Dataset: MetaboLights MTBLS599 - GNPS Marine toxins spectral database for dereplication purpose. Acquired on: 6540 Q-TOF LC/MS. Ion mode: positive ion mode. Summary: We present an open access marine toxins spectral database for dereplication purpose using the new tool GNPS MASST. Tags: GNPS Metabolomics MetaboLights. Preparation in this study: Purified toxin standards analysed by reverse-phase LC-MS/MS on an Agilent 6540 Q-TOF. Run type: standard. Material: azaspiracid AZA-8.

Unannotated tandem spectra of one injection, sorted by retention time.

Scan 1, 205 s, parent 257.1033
MZ                 RelativeIntensity
123.1043           11
105.0585           13
98.9738            10
95.0746            13
91.0449            20
90.9678            11
89.0502            30
87.0346            14
81.0610            11
79.0462            22
77.0305            36
73.0215            10
71.0419            16
69.0623            13
67.0474            17
65.0318            11
64.9204            44
62.9224            100

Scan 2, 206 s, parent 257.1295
MZ                 RelativeIntensity
97.0646            9
93.0694            11
91.0536            26
90.9762            11
89.0596            25
87.0432            14
84.0804            10
81.0689            23
79.0540            18
77.0386            26
73.0275            12
71.0489            17
70.0641            12
69.0696            11
67.0537            21
65.0377            14
64.9267            40
62.9284            100

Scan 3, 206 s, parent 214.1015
MZ                 RelativeIntensity
123.1159           11
105.0689           12
95.0853            10
93.0682            9
91.0534            23
90.9757            15
89.0591            24
87.0434            19
81.0689            24
79.0537            19
77.0383            33
73.0280            14
71.0482            12
69.0691            12
67.0535            23
65.0377            16
64.9264            46
62.9285            100

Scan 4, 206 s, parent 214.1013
MZ                 RelativeIntensity
123.1163           11
119.0852           11
95.0848            13
93.0696            11
91.0535            21
90.9763            11
89.0588            23
87.0439            12
81.0691            14
79.0534            19
77.0382            32
73.0282            10
71.0488            18
69.0698            12
67.0538            20
65.0382            17
64.9266            42
62.9285            100

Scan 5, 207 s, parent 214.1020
MZ                 RelativeIntensity
124.1133           11
123.0796           12
97.0638            11
93.0679            15
91.0530            30
90.9752            13
89.0591            21
87.0426            15
81.0690            21
79.0541            29
77.0381            28
73.0275            16
71.0484            14
69.0699            20
67.0534            23
65.0387            15
64.9267            49
62.9287            100

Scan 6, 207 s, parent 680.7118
MZ                 RelativeIntensity
123.0790           16
95.0845            9
93.0685            11
91.0543            23
90.9761            15
89.0594            25
87.0436            14
81.0699            16
79.0540            20
77.0380            33
73.0287            17
71.0481            15
70.0644            10
69.0691            15
67.0534            23
65.0379            11
64.9266            43
62.9286            100

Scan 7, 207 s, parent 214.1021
MZ                 RelativeIntensity
133.0844           10
123.1162           11
105.0683           18
95.0848            13
93.0694            13
91.0534            21
90.9763            10
89.0588            29
87.0432            14
81.0692            17
79.0536            20
77.0380            29
70.0650            13
69.0689            10
67.0535            27
65.0390            16
64.9268            40
62.9285            100

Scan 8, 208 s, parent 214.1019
MZ                 RelativeIntensity
123.0807           14
105.0692           16
95.0850            15
93.0691            12
91.0536            31
89.0595            24
87.0440            12
81.0693            24
79.0532            22
77.0377            33
73.0283            12
71.0487            16
70.0657            14
69.0692            17
67.0533            29
65.0378            14
64.9266            54
62.9285            100

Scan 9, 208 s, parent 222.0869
MZ                 RelativeIntensity
133.0837           10
105.0694           12
102.0904           11
101.0589           11
95.0500            10
91.0531            19
90.9760            11
89.0594            21
87.0431            14
81.0688            24
79.0537            21
77.0378            29
73.0284            10
71.0487            14
70.0648            11
67.0535            18
64.9266            41
62.9285            100

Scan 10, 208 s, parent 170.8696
MZ                 RelativeIntensity
123.0797           16
105.0694           11
98.9837            11
95.0850            15
93.0689            15
91.0536            24
89.0592            27
87.0440            16
84.0812            11
81.0691            14
79.0538            21
77.0380            35
73.0278            13
71.0484            16
69.0695            14
67.0535            23
64.9268            47
62.9286            100

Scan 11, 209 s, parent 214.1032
MZ                 RelativeIntensity
123.0801           10
105.0689           11
95.0846            13
93.0680            12
91.0533            18
89.0593            24
87.0439            11
81.0688            17
80.0498            10
79.0538            22
77.0381            32
73.0278            15
71.0486            18
70.0642            11
67.0535            25
65.0376            11
64.9267            34
62.9286            100

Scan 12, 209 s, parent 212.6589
MZ                 RelativeIntensity
123.1151           13
109.0642           12
105.0683           15
102.0901           15
93.0690            13
91.0543            24
90.9758            13
89.0588            19
87.0438            19
81.0694            24
79.0538            27
77.0376            29
71.0485            19
69.0688            13
67.0538            26
65.0391            12
64.9266            48
62.9286            100

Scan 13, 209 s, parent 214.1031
MZ                 RelativeIntensity
119.0841           10
105.0685           11
97.0643            10
95.0842            15
93.0688            15
91.0537            31
90.9764            12
89.0597            30
87.0435            14
81.0686            26
79.0538            19
77.0376            43
73.0281            11
71.0490            17
69.0694            14
67.0532            38
64.9263            51
62.9285            100

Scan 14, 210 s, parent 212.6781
MZ                 RelativeIntensity
123.1160           16
107.0847           15
105.0689           15
95.0849            14
91.0538            33
90.9756            13
89.0588            29
81.0695            28
79.0539            25
77.0379            35
73.0278            16
71.0483            21
70.0643            16
69.0693            17
67.0536            28
65.0376            16
64.9268            49
62.9284            100

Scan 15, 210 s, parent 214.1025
MZ                 RelativeIntensity
123.0789           11
105.0689           11
98.9836            13
93.0685            11
91.0536            22
90.9765            13
89.0592            21
87.0433            14
81.0691            26
79.0533            18
77.0380            33
71.0484            17
70.0646            12
69.0697            11
67.0535            25
65.0386            13
64.9263            41
62.9285            100

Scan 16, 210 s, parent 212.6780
MZ                 RelativeIntensity
123.0793           13
105.0689           11
95.0837            15
93.0690            13
91.0535            19
90.9753            10
89.0592            21
87.0441            12
81.0692            21
79.0541            19
77.0379            28
73.0281            13
71.0485            14
69.0687            13
67.0539            18
65.0383            11
64.9265            44
62.9285            100

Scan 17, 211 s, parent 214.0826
MZ                 RelativeIntensity
123.0687           12
105.0604           12
95.0767            13
93.0613            12
91.0459            32
90.9680            14
89.0517            26
87.0363            13
81.0622            26
79.0464            15
77.0312            37
71.0428            16
70.0582            11
69.0638            13
67.0481            32
65.0318            15
64.9205            41
62.9232            100

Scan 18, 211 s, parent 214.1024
MZ                 RelativeIntensity
133.0851           10
123.0799           14
115.0528           9
93.0696            11
91.0536            26
89.0590            18
87.0431            10
84.0808            9
81.0692            25
79.0538            21
77.0386            38
73.0282            17
71.0488            16
69.0693            12
67.0532            28
65.0382            10
64.9266            35
62.9284            100

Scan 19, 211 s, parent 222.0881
MZ                 RelativeIntensity
107.0841           11
105.0686           10
93.0695            14
91.0529            20
90.9765            13
89.0589            28
87.0431            15
83.0498            10
81.0687            24
79.0536            21
77.0378            37
71.0501            18
70.0648            9
69.0692            14
67.0538            23
65.0378            16
64.9266            41
62.9285            100

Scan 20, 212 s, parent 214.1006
MZ                 RelativeIntensity
105.0688           13
95.0849            12
93.0693            9
91.0532            20
90.9761            12
89.0586            20
87.0433            15
81.0696            19
79.0535            15
77.0383            25
73.0275            12
71.0490            12
70.0650            10
69.0686            13
67.0539            19
65.0381            13
64.9268            41
62.9286            100

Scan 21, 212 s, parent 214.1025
MZ                 RelativeIntensity
123.1145           12
105.0688           15
98.9828            13
95.0852            20
93.0689            16
91.0532            23
89.0588            30
87.0434            18
81.0695            26
79.0535            28
77.0382            31
73.0282            14
71.0485            17
70.0657            13
69.0686            17
67.0544            23
64.9266            54
62.9286            100

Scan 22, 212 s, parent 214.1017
MZ                 RelativeIntensity
107.0839           9
98.9828            11
95.0845            12
93.0693            14
91.0534            25
90.9755            11
89.0598            21
81.0696            15
79.0535            18
77.0380            33
73.0274            11
71.0493            10
70.0647            9
69.0698            12
67.0532            22
65.0382            11
64.9268            37
62.9285            100

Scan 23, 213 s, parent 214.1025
MZ                 RelativeIntensity
123.0794           11
105.0684           17
98.9837            10
95.0838            15
93.0691            12
91.0534            18
90.9763            11
89.0594            25
87.0432            15
81.0695            19
79.0537            15
77.0383            32
73.0280            12
69.0689            16
67.0537            28
65.0384            14
64.9265            42
62.9285            100

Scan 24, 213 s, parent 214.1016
MZ                 RelativeIntensity
123.0801           12
109.1005           11
105.0685           10
94.0645            10
91.0539            28
90.9762            12
89.0593            27
87.0430            19
84.0804            10
81.0690            21
79.0537            20
77.0384            32
73.0281            11
71.0481            11
69.0691            14
67.0534            27
64.9265            41
62.9285            100

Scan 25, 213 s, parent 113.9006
MZ                 RelativeIntensity
107.0844           9
105.0696           11
95.0843            11
93.0685            12
91.0542            20
90.9763            10
89.0590            21
87.0430            17
81.0696            22
79.0537            19
77.0381            33
71.0487            15
70.0653            13
69.0698            12
67.0538            24
65.0379            11
64.9268            46
62.9284            100

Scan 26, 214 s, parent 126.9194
MZ                 RelativeIntensity
95.0846            14
93.0693            13
91.0534            17
90.9757            11
89.0589            27
87.0441            15
81.0693            18
80.0507            11
79.0538            14
77.0383            28
73.0279            11
71.0488            17
70.0641            13
69.0697            14
67.0535            26
65.0384            12
64.9268            42
62.9286            100

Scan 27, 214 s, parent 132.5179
MZ                 RelativeIntensity
105.0691           17
102.0900           10
98.9828            11
95.0854            14
93.0688            13
91.0532            21
89.0592            30
87.0436            16
84.0797            14
81.0688            22
79.0540            32
77.0380            32
71.0486            15
70.0646            12
67.0538            25
65.0378            14
64.9267            44
62.9288            100

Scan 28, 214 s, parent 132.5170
MZ                 RelativeIntensity
123.0811           9
105.0691           10
91.0533            15
89.0596            25
87.0433            13
84.0807            8
81.0694            21
80.0544            9
79.0533            17
77.0380            34
73.0269            10
71.0485            15
70.0637            12
69.0693            14
67.0535            21
65.0379            14
64.9265            46
62.9286            100

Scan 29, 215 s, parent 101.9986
MZ                 RelativeIntensity
98.9830            12
95.0843            14
93.0684            12
91.0529            16
90.9756            9
89.0592            21
87.0433            13
81.0690            18
79.0531            18
77.0382            33
73.0280            9
71.0482            13
70.0659            9
69.0689            13
67.0535            21
65.0379            11
64.9267            48
62.9285            100

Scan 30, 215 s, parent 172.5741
MZ                 RelativeIntensity
123.0805           13
105.0687           11
97.0642            13
95.0841            13
91.0539            21
90.9755            15
89.0592            22
87.0432            20
81.0695            21
80.0519            11
79.0540            19
77.0385            27
71.0480            16
70.0651            17
67.0537            24
65.0387            11
64.9267            45
62.9285            100

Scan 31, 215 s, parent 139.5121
MZ                 RelativeIntensity
107.0744           11
105.0584           14
98.9739            12
95.0758            13
93.0598            12
91.0454            19
89.0503            20
87.0354            12
81.0609            16
79.0461            21
77.0310            30
73.0209            13
71.0418            13
70.0589            14
67.0469            18
65.0317            12
64.9205            34
62.9226            100

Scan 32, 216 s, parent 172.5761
MZ                 RelativeIntensity
119.0846           11
98.9843            11
95.0844            13
93.0700            12
91.0538            31
89.0589            20
87.0433            17
81.0686            19
79.0539            19
77.0380            28
73.0278            10
71.0482            16
70.0643            11
69.0696            15
67.0533            20
65.0380            16
64.9269            42
62.9284            100

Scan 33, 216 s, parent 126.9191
MZ                 RelativeIntensity
123.0795           10
98.9835            11
95.0846            11
93.0689            13
91.0533            26
90.9759            12
89.0597            29
87.0433            17
81.0693            16
80.0539            12
79.0533            21
77.0385            39
73.0287            13
71.0477            13
69.0695            12
67.0535            29
64.9266            50
62.9285            100

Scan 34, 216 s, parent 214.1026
MZ                 RelativeIntensity
123.0810           12
107.0832           11
105.0690           12
93.0692            14
91.0541            26
89.0587            36
87.0436            13
81.0691            25
79.0537            26
77.0383            41
73.0282            12
71.0479            18
70.0647            12
69.0699            16
67.0536            29
65.0383            12
64.9265            40
62.9286            100

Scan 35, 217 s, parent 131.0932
MZ                 RelativeIntensity
123.0798           11
105.0685           16
94.0660            10
93.0691            12
91.0536            28
89.0591            16
87.0432            13
81.0691            12
79.0538            21
77.0379            35
73.0280            11
71.0492            13
70.0648            14
69.0696            12
67.0538            26
65.0375            11
64.9263            36
62.9283            100

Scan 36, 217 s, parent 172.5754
MZ                 RelativeIntensity
119.0835           11
105.0684           16
95.0842            13
93.0678            16
91.0535            31
90.9762            17
89.0585            23
87.0432            13
81.0692            20
79.0533            27
77.0382            43
71.0490            19
70.0645            12
69.0689            20
67.0536            32
65.0380            15
64.9266            50
62.9284            100

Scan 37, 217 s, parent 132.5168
MZ                 RelativeIntensity
123.0803           11
105.0694           12
98.9839            9
93.0684            14
91.0537            24
89.0587            28
87.0432            17
81.0691            20
79.0536            23
77.0383            34
73.0278            10
71.0482            16
70.0647            14
69.0696            16
67.0539            25
65.0375            14
64.9270            46
62.9283            100

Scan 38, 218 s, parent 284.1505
MZ                 RelativeIntensity
123.0795           9
95.0833            9
93.0688            13
91.0540            28
90.9761            11
89.0588            29
87.0439            15
81.0696            15
79.0531            15
77.0380            35
73.0273            9
71.0480            12
70.0646            9
69.0697            16
69.0336            11
67.0536            25
64.9268            45
62.9283            100

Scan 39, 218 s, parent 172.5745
MZ                 RelativeIntensity
133.0853           12
123.0811           11
95.0843            16
91.0532            22
90.9751            13
89.0588            36
87.0433            11
81.0686            12
79.0535            28
77.0382            45
73.0273            11
71.0486            15
70.0648            15
69.0697            12
67.0533            28
65.0381            22
64.9263            46
62.9283            100

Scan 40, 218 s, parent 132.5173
MZ                 RelativeIntensity
105.0697           11
95.0844            13
94.0657            10
93.0691            15
91.0536            23
89.0593            29
87.0434            19
81.0695            15
80.0538            12
79.0537            16
77.0379            32
73.0281            14
71.0486            13
70.0643            16
67.0536            17
65.0376            13
64.9271            40
62.9284            100

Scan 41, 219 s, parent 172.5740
MZ                 RelativeIntensity
94.0649            10
93.0692            19
91.0536            32
90.9764            11
89.0590            27
87.0434            17
81.0688            18
80.0519            13
79.0542            22
77.0379            36
73.0278            12
71.0487            14
70.0649            17
69.0691            18
67.0537            33
65.0385            17
64.9269            50
62.9284            100

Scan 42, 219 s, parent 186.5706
MZ                 RelativeIntensity
105.0682           12
95.0843            13
93.0691            13
91.0531            20
90.9759            9
89.0590            35
87.0439            15
81.0695            23
79.0535            20
77.0380            29
73.0279            16
71.0480            16
70.0645            14
69.0696            12
67.0545            24
65.0379            13
64.9266            37
62.9285            100

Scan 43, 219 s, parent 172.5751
MZ                 RelativeIntensity
123.0799           12
105.0690           10
95.0847            12
93.0687            15
91.0534            21
90.9747            13
89.0589            26
87.0434            16
84.0807            10
79.0530            26
77.0381            34
71.0482            14
70.0647            14
69.0694            15
67.0535            24
65.0378            12
64.9267            42
62.9285            100

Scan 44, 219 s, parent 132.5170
MZ                 RelativeIntensity
95.0847            11
93.0686            11
91.0536            20
90.9758            14
89.0594            16
87.0439            18
84.0807            10
81.0696            15
79.0535            19
77.0381            36
73.0280            9
71.0486            14
70.0648            15
69.0692            14
67.0534            29
65.0374            13
64.9264            29
62.9285            100

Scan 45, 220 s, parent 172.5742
MZ                 RelativeIntensity
107.0835           9
105.0685           10
95.0842            12
93.0685            13
91.0534            23
90.9749            9
89.0591            22
87.0433            14
81.0688            21
79.0536            23
77.0379            25
71.0482            10
70.0645            12
69.0686            15
67.0536            24
65.0384            14
64.9266            43
62.9284            100

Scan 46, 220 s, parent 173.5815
MZ                 RelativeIntensity
123.1151           12
105.0680           14
95.0847            11
93.0690            13
91.0541            19
90.9762            12
89.0595            32
87.0439            16
81.0693            18
79.0535            24
77.0388            30
73.0282            13
71.0493            14
70.0647            11
67.0541            26
65.0384            13
64.9266            45
62.9283            100

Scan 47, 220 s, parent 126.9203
MZ                 RelativeIntensity
105.0685           13
98.9838            9
97.0646            13
95.0837            13
93.0691            12
91.0539            27
89.0588            26
87.0439            17
81.0693            18
79.0534            25
77.0381            32
71.0489            19
70.0648            16
69.0692            17
67.0539            17
65.0385            14
64.9265            43
62.9284            100

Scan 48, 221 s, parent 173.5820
MZ                 RelativeIntensity
105.0690           11
95.0843            10
93.0693            16
91.0534            23
90.9762            11
89.0589            30
87.0426            14
81.0691            18
79.0540            23
77.0382            29
73.0283            10
71.0486            12
70.0646            14
69.0690            11
67.0530            23
65.0388            11
64.9267            37
62.9285            100

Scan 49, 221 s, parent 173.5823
MZ                 RelativeIntensity
133.0867           12
105.0689           17
98.9831            12
95.0849            15
93.0692            14
91.0536            27
89.0589            41
87.0434            12
81.0694            21
79.0533            23
77.0380            47
73.0266            13
71.0487            20
70.0648            17
69.0695            15
67.0535            22
64.9263            46
62.9286            100

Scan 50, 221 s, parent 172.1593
MZ                 RelativeIntensity
98.9842            11
95.0849            12
93.0691            14
91.0537            24
90.9757            11
89.0588            26
87.0434            14
84.0811            10
81.0698            14
79.0532            18
77.0380            36
73.0284            11
71.0485            13
70.0645            19
69.0699            10
67.0534            19
64.9267            38
62.9287            100

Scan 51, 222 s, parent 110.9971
MZ                 RelativeIntensity
105.0687           10
98.9831            16
95.0843            11
93.0664            13
91.0526            18
89.0593            27
87.0435            14
81.0697            21
79.0542            23
77.0378            30
73.0284            10
71.0481            17
70.0646            21
69.0695            10
67.0532            27
65.0375            15
64.9263            46
62.9284            100

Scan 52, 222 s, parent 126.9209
MZ                 RelativeIntensity
123.0801           13
105.0692           11
98.9835            14
93.0680            12
91.0533            20
89.0594            26
87.0431            13
81.0689            16
79.0537            29
77.0385            34
73.0276            13
71.0490            13
70.0643            15
69.0694            10
67.0540            23
65.0379            11
64.9265            36
62.9285            100

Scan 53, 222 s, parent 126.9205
MZ                 RelativeIntensity
123.0798           10
105.0678           13
95.0846            10
93.0690            13
91.0532            23
90.9758            11
89.0594            31
87.0438            12
81.0688            14
79.0538            15
77.0382            32
73.0278            11
70.0648            21
69.0697            10
67.0539            17
65.0376            10
64.9262            38
62.9285            100

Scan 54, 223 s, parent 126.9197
MZ                 RelativeIntensity
105.0702           13
98.9833            11
95.0854            16
91.0536            22
90.9762            11
89.0589            37
87.0440            22
81.0695            21
79.0535            17
77.0380            31
73.0281            15
71.0479            11
70.0649            24
69.0691            18
67.0533            26
65.0378            12
64.9266            48
62.9285            100

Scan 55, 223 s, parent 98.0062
MZ                 RelativeIntensity
95.0846            19
93.0693            14
91.0531            21
90.9754            17
89.0594            44
87.0439            23
84.0808            10
81.0692            23
79.0537            34
77.0382            42
73.0276            16
71.0483            23
70.0648            22
69.0692            15
67.0546            29
65.0378            13
64.9266            49
62.9285            100

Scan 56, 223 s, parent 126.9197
MZ                 RelativeIntensity
98.9834            11
95.0840            11
93.0681            13
91.0532            21
90.9761            9
89.0589            27
87.0437            18
81.0694            16
79.0537            26
77.0380            37
73.0281            10
71.0491            16
70.0650            27
69.0696            14
67.0537            25
65.0378            12
64.9265            40
62.9284            100

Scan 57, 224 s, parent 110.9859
MZ                 RelativeIntensity
106.0553           9
102.0821           9
102.0567           9
98.9747            10
93.0600            9
91.0456            20
90.9675            10
89.0512            27
87.0358            11
81.0622            16
79.0463            21
77.0312            32
71.0428            16
70.0586            20
69.0631            11
67.0475            13
64.9210            42
62.9229            100

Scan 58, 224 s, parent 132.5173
MZ                 RelativeIntensity
123.0808           10
95.0843            16
93.0688            15
91.0536            35
90.9756            12
89.0593            39
87.0439            21
81.0692            14
80.0514            10
79.0533            19
77.0383            33
73.0280            15
71.0486            19
70.0645            19
67.0538            25
65.0384            17
64.9266            44
62.9284            100

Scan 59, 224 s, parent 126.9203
MZ                 RelativeIntensity
105.0684           13
98.9838            12
95.0841            13
93.0696            13
91.0539            19
89.0595            26
87.0436            12
81.0702            16
80.0514            11
79.0537            21
77.0382            27
71.0486            12
70.0641            25
69.0697            16
67.0535            23
65.0385            16
64.9268            34
62.9286            100

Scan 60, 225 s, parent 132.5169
MZ                 RelativeIntensity
123.0794           13
105.0695           13
98.9840            12
95.0850            14
91.0536            19
90.9759            12
89.0589            37
87.0439            13
81.0698            17
79.0533            23
77.0377            29
73.0279            13
71.0486            13
70.0644            31
67.0538            23
65.0375            13
64.9268            44
62.9285            100
